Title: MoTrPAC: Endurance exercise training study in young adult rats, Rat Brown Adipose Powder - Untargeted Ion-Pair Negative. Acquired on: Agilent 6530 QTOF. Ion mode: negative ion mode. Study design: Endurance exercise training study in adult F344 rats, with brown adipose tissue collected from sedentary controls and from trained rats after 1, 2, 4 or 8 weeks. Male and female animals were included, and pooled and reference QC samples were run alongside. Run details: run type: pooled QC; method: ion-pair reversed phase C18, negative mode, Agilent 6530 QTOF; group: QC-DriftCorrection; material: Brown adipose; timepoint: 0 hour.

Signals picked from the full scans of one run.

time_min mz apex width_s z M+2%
14.15 1066.015 2.7e3 14 - -
14.15 976.991 2.5e3 11 - -
14.15 1002.988 2.4e3 26 - -
14.15 918.984 2.2e3 31 - -
14.15 998.994 2.2e3 31 - -
14.15 938.980 2.2e3 15 - -
14.15 966.992 2.1e3 18 - -
14.17 1081.666 9.1e3 15 - -
14.17 952.998 5.1e3 28 - -
14.17 484.254 4.2e3 20 - -
14.17 1147.000 3.7e3 32 - -
14.17 1137.002 3.6e3 23 - -
14.17 1174.999 3.4e3 29 - -
14.17 1183.002 3.4e3 28 - -
14.17 1102.992 3.3e3 18 - -
14.17 1197.000 3.3e3 26 - -
14.17 1074.997 3.2e3 32 - -
14.17 1026.986 3.1e3 19 - -
14.17 1112.999 2.9e3 24 - -
14.17 946.989 2.5e3 31 - -
14.17 100.929 2.5e3 5 - -
14.17 295.123 2.4e3 8 - -
14.17 1012.990 2.4e3 31 - -
14.17 1040.010 2.1e3 9 - -
14.17 942.989 2.1e3 26 - -
14.17 950.004 2.1e3 8 - -
14.19 1172.999 4.0e3 23 - -
14.19 1156.995 3.9e3 23 - -
14.19 1154.999 3.7e3 30 - -
14.19 1190.998 3.5e3 31 - -
14.19 1131.002 3.5e3 29 - -
14.19 1088.991 3.5e3 27 - -
14.19 1076.994 3.4e3 27 - -
14.19 1094.999 3.4e3 28 - -
14.19 1016.248 3.4e3 7 - -
14.19 1044.992 2.8e3 33 - -
14.19 1056.992 2.8e3 28 - -
14.19 1010.991 2.6e3 25 - -
14.19 990.988 2.4e3 17 - -
14.19 1027.003 2.4e3 17 - -
14.19 1000.992 2.4e3 33 - -
14.19 970.993 2.2e3 28 - -
14.20 1037.986 5.1e3 29 - -
14.20 283.124 4.7e3 8 - -
14.20 1082.992 3.6e3 26 - -
14.20 1098.998 3.5e3 29 - -
14.20 1054.998 3.5e3 28 - -
14.20 1078.992 3.5e3 31 - -
14.20 1177.003 3.4e3 29 - -
14.20 1052.996 3.3e3 23 - -
14.20 1120.995 3.3e3 28 - -
14.20 694.923 3.3e3 5 - -
14.20 1016.991 3.1e3 31 - -
14.20 1081.000 2.9e3 23 - -
14.20 1036.994 2.6e3 24 - -
14.20 992.981 2.6e3 30 - -
14.22 1164.999 3.7e3 30 - -
14.22 980.985 3.7e3 36 - -
14.22 1162.998 3.6e3 20 - -
14.22 1198.013 3.4e3 38 - -
14.22 1040.994 3.1e3 13 - -
14.22 973.997 2.9e3 37 1 -
14.22 998.001 2.9e3 30 - -
14.22 1004.983 2.7e3 10 - -
14.22 1022.991 2.7e3 29 - -
14.22 494.262 2.5e3 4 - -
14.24 1070.997 3.7e3 34 - -
14.24 1186.999 3.7e3 32 - -
14.24 1105.000 3.2e3 37 - -
14.24 553.277 3.2e3 5 - -
14.24 1042.991 3.2e3 21 - -
14.24 1076.004 3.1e3 22 - -
14.24 1162.018 2.9e3 11 - -
14.24 1018.990 2.7e3 18 - -
14.24 1006.983 2.5e3 28 - -
14.24 986.983 2.3e3 13 - -
14.24 940.987 2.2e3 13 - -
14.25 1169.000 3.6e3 25 - -
14.25 1058.003 3.5e3 37 1 -
14.25 1188.999 3.5e3 30 - -
14.25 1118.992 3.3e3 15 - -
14.25 1180.009 3.2e3 35 1 -
14.25 1038.997 3.1e3 22 - -
14.25 283.249 3.0e3 6 - -
14.25 1062.990 3.0e3 32 - -
14.25 1088.012 2.8e3 21 - -
14.25 1032.992 2.8e3 26 - -
14.25 1064.993 2.7e3 27 - -
14.25 1030.995 2.5e3 29 - -
14.25 964.989 2.3e3 23 - -
14.25 947.996 2.2e3 37 - -
14.25 962.986 2.1e3 26 - -
14.27 494.255 5.3e3 4 - -
14.27 1122.966 4.7e3 16 - -
14.27 1122.005 3.6e3 30 - -
14.27 1132.998 3.6e3 22 - -
14.27 1038.986 3.5e3 18 - -
14.27 1124.996 3.4e3 24 1 -
14.27 992.249 3.4e3 8 1 -
14.27 1142.997 3.4e3 24 1 96
